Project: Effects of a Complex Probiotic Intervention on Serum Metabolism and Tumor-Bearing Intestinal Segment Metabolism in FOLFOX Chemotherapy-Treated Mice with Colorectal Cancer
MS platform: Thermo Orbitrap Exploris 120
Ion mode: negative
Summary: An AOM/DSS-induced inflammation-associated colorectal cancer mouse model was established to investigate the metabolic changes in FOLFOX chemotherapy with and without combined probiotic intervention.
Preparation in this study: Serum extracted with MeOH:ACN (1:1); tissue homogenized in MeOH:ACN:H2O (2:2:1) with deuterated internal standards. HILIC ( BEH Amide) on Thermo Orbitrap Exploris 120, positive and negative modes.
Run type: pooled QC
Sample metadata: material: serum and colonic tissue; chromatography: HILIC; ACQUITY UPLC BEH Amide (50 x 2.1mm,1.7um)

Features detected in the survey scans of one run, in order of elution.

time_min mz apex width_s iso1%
1.17 112.896 2.4e5 12 -
1.17 146.866 2.3e5 10 -
1.17 164.839 2.1e5 11 -
1.17 215.020 2.0e5 11 -
1.17 125.900 1.9e5 15 -
1.17 768.528 1.8e5 5 47
1.17 738.539 1.6e5 8 -
1.17 739.534 1.5e5 6 -
1.17 868.465 1.5e5 3 -
1.17 403.188 1.5e5 7 -
1.17 281.014 1.4e5 6 -
1.17 182.929 1.4e5 3 -
1.17 167.833 1.3e5 5 -
1.17 166.835 1.1e5 7 -
1.17 552.308 1.0e5 9 -
1.17 169.833 9.3e4 5 -
1.17 244.095 9.1e4 3 -
1.17 532.285 9.0e4 3 -
1.17 371.103 8.1e4 5 -
1.18 222.026 5.1e5 7 -
1.18 136.891 5.1e5 12 -
1.18 307.083 3.4e5 5 -
1.18 253.018 3.3e5 4 -
1.18 811.550 2.2e5 12 54
1.18 162.842 1.5e5 15 -
1.18 391.069 8.7e4 3 -
1.18 398.103 8.4e4 3 -
1.19 199.001 7.7e4 5 -
1.22 308.073 6.6e5 6 -
1.22 1060.028 1.1e5 3 -
1.23 208.985 5.6e5 14 -
1.23 784.334 3.7e5 30 -
1.23 497.658 2.9e5 7 -
1.23 499.655 2.7e5 18 -
1.23 515.991 2.1e5 19 -
1.23 356.981 2.0e5 15 -
1.23 834.009 2.0e5 31 -
1.23 330.480 1.9e5 31 -
1.23 697.993 1.8e5 22 -
1.23 765.336 1.8e5 29 -
1.23 328.483 1.7e5 16 -
1.23 516.656 1.6e5 29 -
1.23 642.993 1.6e5 15 -
1.23 331.478 1.5e5 8 -
1.23 248.979 1.5e5 17 -
1.23 409.984 1.4e5 30 -
1.23 588.658 1.4e5 12 -
1.23 948.248 1.4e5 16 -
1.23 1013.010 1.3e5 23 -
1.23 604.995 1.3e5 21 -
1.23 820.336 1.2e5 14 -
1.23 982.335 1.2e5 13 253
1.23 489.489 1.2e5 11 -
1.24 140.975 1.0e6 31 -
1.24 142.972 9.9e5 31 -
1.24 195.975 7.5e5 31 -
1.24 245.077 6.6e5 5 -
1.24 193.978 6.0e5 31 -
1.24 1051.346 6.0e5 31 -
1.24 695.330 5.4e5 31 -
1.24 693.999 5.4e5 29 20
1.24 148.028 4.8e5 6 -
1.24 87.972 4.3e5 31 -
1.24 696.662 4.0e5 31 -
1.24 874.004 4.0e5 31 28
1.24 1049.350 4.0e5 31 -
1.24 197.972 3.9e5 31 -
1.24 872.676 3.8e5 31 -
1.24 873.338 3.5e5 30 -
1.24 693.333 3.4e5 31 -
1.24 498.989 3.3e5 9 -
1.24 144.969 3.2e5 31 -
1.24 498.324 2.7e5 14 -
1.24 692.668 2.6e5 22 -
1.24 786.331 2.5e5 9 -
1.24 1048.684 2.5e5 29 -
1.24 977.347 2.4e5 30 -
1.24 329.481 2.4e5 9 -
1.24 928.338 2.2e5 31 -
1.24 123.949 2.1e5 31 -
1.24 229.011 2.0e5 31 -
1.24 354.985 2.0e5 13 -
1.24 641.662 2.0e5 29 -
1.24 355.983 1.9e5 14 -
1.24 150.025 1.9e5 5 -
1.24 210.982 1.9e5 13 -
1.24 819.004 1.8e5 17 -
1.24 659.330 1.8e5 29 -
1.24 1055.005 1.8e5 31 -
1.24 767.332 1.6e5 20 -
1.24 766.666 1.6e5 30 -
1.24 981.008 1.6e5 28 -
1.24 464.985 1.6e5 24 -
1.24 1054.340 1.6e5 29 -
1.24 198.953 1.5e5 7 -
1.24 303.979 1.4e5 19 -
1.24 1019.004 1.4e5 9 -
1.24 208.934 1.4e5 14 -
1.24 97.965 1.3e5 11 -
1.24 604.328 1.3e5 4 -
1.24 170.022 1.3e5 22 -
1.24 553.989 1.3e5 15 -
1.24 948.998 1.2e5 9 -
1.24 799.340 1.2e5 15 -
1.24 875.665 1.2e5 5 -
1.24 840.329 1.2e5 4 215
1.24 847.346 1.1e5 5 -
1.24 550.661 1.1e5 7 -
1.26 836.672 7.4e5 26 22
1.26 978.679 4.1e5 30 -
1.26 783.669 3.1e5 20 -
1.26 802.002 2.8e5 30 -
1.26 802.668 2.7e5 14 -
1.26 500.321 2.5e5 9 -
1.26 927.673 2.5e5 30 -
1.26 731.997 2.4e5 30 -
1.26 871.341 2.3e5 29 -
1.26 803.333 2.2e5 31 -
1.26 552.658 1.9e5 31 -
1.26 301.981 1.8e5 10 -
1.26 517.988 1.6e5 31 -
1.26 606.992 1.6e5 10 -
1.26 781.672 1.6e5 20 -
1.26 112.051 1.3e5 5 -
1.26 587.327 1.3e5 11 -
1.26 836.337 1.2e5 13 -
1.26 1081.010 1.2e5 15 -
1.26 660.661 1.2e5 17 -
1.26 106.922 1.2e5 29 -
1.26 233.024 1.1e5 11 -
1.26 407.987 1.1e5 8 -
1.26 490.488 1.1e5 4 -
1.26 461.989 1.0e5 9 -
1.26 193.038 1.0e5 7 -
1.26 383.483 9.6e4 5 -
1.26 136.863 9.6e4 11 -
1.26 607.658 9.3e4 10 -
1.27 836.006 8.3e5 31 -
1.27 837.337 8.1e5 31 24
1.27 694.665 5.0e5 28 -
1.27 783.003 3.9e5 31 -
1.27 132.867 3.4e5 48 -
1.27 978.013 3.2e5 31 -
1.27 834.675 2.8e5 22 -
1.27 1048.018 2.4e5 31 -
1.27 800.671 2.4e5 12 -
1.27 553.324 2.1e5 12 -
1.27 640.996 2.0e5 29 -
1.27 136.028 1.8e5 4 -
1.27 676.331 1.7e5 21 -
1.27 200.032 1.7e5 15 -
1.27 658.664 1.7e5 29 -
1.27 517.322 1.6e5 13 -
1.27 677.663 1.6e5 15 -
1.27 496.992 1.6e5 25 -
1.27 678.994 1.5e5 13 -
1.27 981.673 1.5e5 31 272
1.27 500.986 1.4e5 17 -
1.27 837.750 1.4e5 9 -
1.27 1017.674 1.4e5 29 -
1.27 767.998 1.4e5 10 -
1.27 675.666 1.3e5 9 -
1.27 624.660 1.3e5 12 -
1.27 678.328 1.3e5 15 -
1.27 326.087 1.1e5 4 -
1.27 108.919 1.1e5 13 -
1.27 657.333 1.1e5 14 -
1.27 1014.347 1.0e5 5 -
1.28 695.996 5.1e5 16 -
1.28 872.007 2.8e5 30 -
1.28 875.335 2.2e5 29 -
1.28 782.337 2.1e5 29 -
1.28 766.001 1.8e5 29 -
1.28 1158.018 1.8e5 29 -
1.28 642.328 1.8e5 30 -
1.28 1020.006 1.8e5 23 -
1.28 1053.675 1.7e5 29 -
1.28 606.326 1.6e5 26 -
1.28 838.749 1.3e5 18 -
1.28 1078.761 1.0e5 7 -
1.29 840.000 5.8e5 31 -
1.29 835.340 3.6e5 31 -
1.29 697.327 2.8e5 23 -
1.29 945.341 2.5e5 31 -
1.29 462.988 2.4e5 21 -
1.29 551.326 2.1e5 20 -
1.29 976.682 1.7e5 27 -
1.29 202.108 1.6e5 6 -
1.29 870.009 1.4e5 7 -
1.29 657.998 1.4e5 17 -
1.29 463.986 1.3e5 17 -
1.29 764.669 1.2e5 11 -
1.29 643.658 1.1e5 9 -
1.29 876.668 1.1e5 7 -
1.30 979.344 5.3e5 31 -
1.30 1016.011 5.0e5 31 -
1.30 293.054 3.4e5 5 -
1.30 157.027 1.7e5 5 -
1.30 730.665 1.3e5 13 -
1.30 804.665 1.2e5 19 -
1.31 257.077 5.4e5 6 -
1.31 818.339 1.4e5 5 -
1.32 838.003 1.0e6 31 -
1.32 292.070 2.0e5 5 -
1.32 659.996 2.0e5 28 -
1.32 623.994 1.4e5 18 -
1.32 515.325 1.3e5 16 -
1.32 838.253 1.2e5 4 -
1.33 1053.010 3.2e5 31 -
1.33 1053.509 1.3e5 15 -
1.33 623.328 1.2e5 13 -
1.33 729.335 1.2e5 7 -
1.33 840.328 1.2e5 5 -
1.33 928.762 1.0e5 17 -
1.33 1047.352 9.9e4 9 -
1.33 942.263 8.8e4 4 -
1.33 963.008 8.5e4 3 -
1.34 323.089 1.1e5 3 -
1.34 978.345 8.3e4 4 -
1.35 730.000 3.5e5 30 -
1.35 930.007 9.0e4 9 -
1.35 1172.018 7.9e4 6 -
1.37 944.674 2.5e5 29 -
1.37 1064.265 1.8e5 29 -
1.37 729.001 1.6e5 28 -
1.37 1034.012 1.3e5 16 -
1.37 182.949 1.2e5 14 -
1.37 639.665 1.2e5 17 -
1.37 931.505 1.1e5 11 -
1.37 1018.340 1.0e5 13 -
1.37 1036.008 8.5e4 8 -
1.38 1077.766 1.0e5 3 -
1.39 1014.013 3.7e5 31 -
1.39 125.946 2.2e5 31 -
1.39 605.661 1.7e5 22 -
1.39 1011.010 9.8e4 9 -
1.39 1094.011 9.7e4 5 -
1.40 231.045 3.5e5 9 -
1.40 929.261 1.5e5 15 -
1.40 1049.682 1.2e5 19 -
1.40 770.251 8.7e4 6 -
1.40 971.510 8.7e4 7 -
1.41 1171.268 2.1e5 28 122
1.41 941.013 1.4e5 19 -
1.41 1090.267 1.3e5 9 -
1.41 1026.013 1.1e5 3 -
1.41 586.661 1.0e5 8 -
1.41 460.990 8.6e4 5 -
1.42 1159.516 1.4e5 29 -
1.42 1009.266 1.4e5 7 -
1.42 902.759 1.3e5 3 -
1.42 313.237 1.1e5 15 -
1.42 877.254 1.1e5 8 -
1.42 1107.511 1.1e5 12 -
1.42 1174.763 1.1e5 9 -
1.43 1034.344 3.1e5 30 -
1.43 1079.512 2.4e5 30 -
1.43 1052.344 1.9e5 30 -
1.43 1013.758 1.5e5 26 -
1.43 892.504 1.5e5 13 -
1.44 836.505 4.1e5 26 -
1.44 904.257 2.1e5 22 -
1.44 1090.767 1.8e5 23 -
1.44 588.658 1.1e5 7 -
1.44 873.005 9.5e4 6 -
1.45 1050.516 1.7e5 29 -
1.45 1015.010 1.5e5 30 -
1.45 731.331 1.2e5 13 -
1.45 982.338 1.1e5 7 -
1.45 1183.520 1.0e5 8 110
1.45 1079.761 9.7e4 5 -
1.45 906.753 8.2e4 6 -
1.47 229.047 9.8e5 10 -
1.47 947.004 4.7e5 29 -
1.47 784.002 2.5e5 30 -
1.47 892.004 2.1e5 16 -
1.47 1076.517 2.0e5 28 -
1.47 1017.008 1.8e5 30 -
1.47 1131.517 1.4e5 11 -
1.47 979.010 1.4e5 19 -
1.47 942.760 1.4e5 19 -
1.47 1174.264 1.2e5 11 -
1.47 1187.017 1.1e5 4 -
1.47 878.755 9.6e4 5 -
1.47 1008.762 8.6e4 8 -
1.47 251.077 8.3e4 3 -
1.48 942.511 4.2e5 29 -
1.48 945.257 3.1e5 30 -
1.48 496.295 2.8e5 9 -
1.48 932.257 2.4e5 29 -
1.48 1104.518 2.3e5 17 139
1.48 1170.270 1.8e5 27 -
1.48 163.039 1.7e5 16 -
1.48 1117.765 1.0e5 5 100
1.48 924.345 1.0e5 7 -
1.48 1034.677 1.0e5 10 -
1.48 1089.768 8.6e4 5 -
1.49 1052.012 7.9e5 31 -
1.49 801.336 3.1e5 31 -
1.49 498.291 1.6e5 9 -
1.49 1037.008 1.5e5 30 -
1.49 837.751 1.4e5 12 -
1.49 782.005 1.3e5 13 -
1.49 518.279 1.1e5 7 -
1.49 1063.268 1.0e5 11 -
1.50 1050.015 6.9e5 31 -
1.50 837.565 5.8e5 11 -
1.50 1014.681 4.6e5 30 -
1.50 983.338 2.7e5 23 -
1.50 867.609 2.4e5 13 -
1.50 918.505 2.3e5 29 111
1.50 916.509 2.2e5 29 -
1.50 941.512 2.2e5 26 -
1.50 905.256 2.2e5 25 68
1.50 946.673 1.9e5 29 -
1.50 1185.019 1.7e5 23 71
1.50 767.998 1.6e5 10 -
1.50 948.502 1.4e5 9 -
1.50 933.006 1.2e5 13 -
1.50 1024.016 1.1e5 15 -
1.50 287.089 9.3e4 5 -
1.51 1015.345 4.4e5 31 -
1.51 730.999 2.7e5 23 -
1.51 809.535 2.6e5 12 59
1.51 1050.348 1.6e5 27 -
1.51 876.667 1.4e5 19 -
1.51 692.002 1.3e5 19 -
1.51 1143.768 1.2e5 13 -
1.51 764.670 1.1e5 7 -
1.51 1156.021 1.1e5 6 -
1.51 150.886 1.1e5 3 -
1.51 1081.506 9.6e4 8 -
1.51 151.947 8.1e4 11 -
1.52 980.010 4.9e5 31 -
1.52 1033.014 3.6e5 30 -
1.52 943.759 2.8e5 25 -
1.52 1079.013 2.6e5 28 -
1.52 1031.016 2.5e5 24 -
1.52 926.342 2.3e5 26 -
1.52 351.056 2.3e5 4 -
1.52 196.047 2.2e5 4 -
1.52 785.500 2.0e5 19 -
1.52 925.010 1.9e5 31 -
1.52 220.031 1.8e5 6 -
1.52 1159.017 1.8e5 28 -
1.52 820.335 1.5e5 10 -
1.52 460.318 1.4e5 9 -
1.52 840.333 1.4e5 7 -
1.52 1079.263 1.4e5 9 -
1.52 947.750 1.3e5 25 -
1.52 947.338 1.3e5 26 -
1.53 158.033 1.6e6 5 -
1.53 140.010 1.2e6 5 -
1.53 1053.343 4.8e5 31 -
1.53 1033.679 4.1e5 29 -
1.53 838.568 3.7e5 11 -
1.53 1051.013 3.3e5 30 -
1.53 835.008 2.6e5 16 -
1.53 930.260 2.6e5 29 -
1.53 1005.683 2.4e5 4 -
1.53 1013.259 2.2e5 17 -
1.53 1145.766 1.9e5 27 -
1.53 999.637 1.6e5 3 -
1.53 803.999 1.6e5 29 -
1.53 865.596 1.4e5 9 85
1.53 1091.764 1.4e5 27 98
1.53 983.006 1.2e5 11 -
1.53 587.993 1.2e5 21 -
1.53 819.671 1.2e5 5 -
1.53 1075.516 1.2e5 18 137
1.53 606.992 1.1e5 8 -
1.54 839.581 2.0e6 13 51
1.54 311.222 1.7e6 9 21
1.54 1052.678 5.2e5 31 -
1.54 1054.009 4.7e5 31 -
1.54 1013.348 2.8e5 29 53
1.54 925.675 2.3e5 13 -
1.54 1031.682 2.3e5 30 -
1.54 929.005 2.1e5 23 -
1.54 659.054 1.5e5 32 -
1.54 1157.020 1.3e5 31 101
1.54 494.279 1.2e5 6 -
1.54 930.512 1.2e5 7 176
1.54 1094.014 1.0e5 5 -
1.54 1118.269 8.6e4 3 -
1.55 943.510 7.0e5 30 134
1.55 1050.681 5.6e5 31 -
1.55 1011.261 2.7e5 28 109
1.55 903.259 2.5e5 20 -
1.55 868.615 2.3e5 11 -
1.55 784.501 2.3e5 27 -
1.55 1103.019 2.0e5 12 -
1.55 1065.264 1.9e5 27 97
1.55 838.253 1.6e5 12 -
1.55 870.676 1.5e5 29 -
1.55 93.511 1.5e5 9 -
1.55 1010.012 1.3e5 5 -
1.55 933.753 1.3e5 19 -
1.55 961.677 1.2e5 3 -
1.55 1160.514 1.2e5 17 -
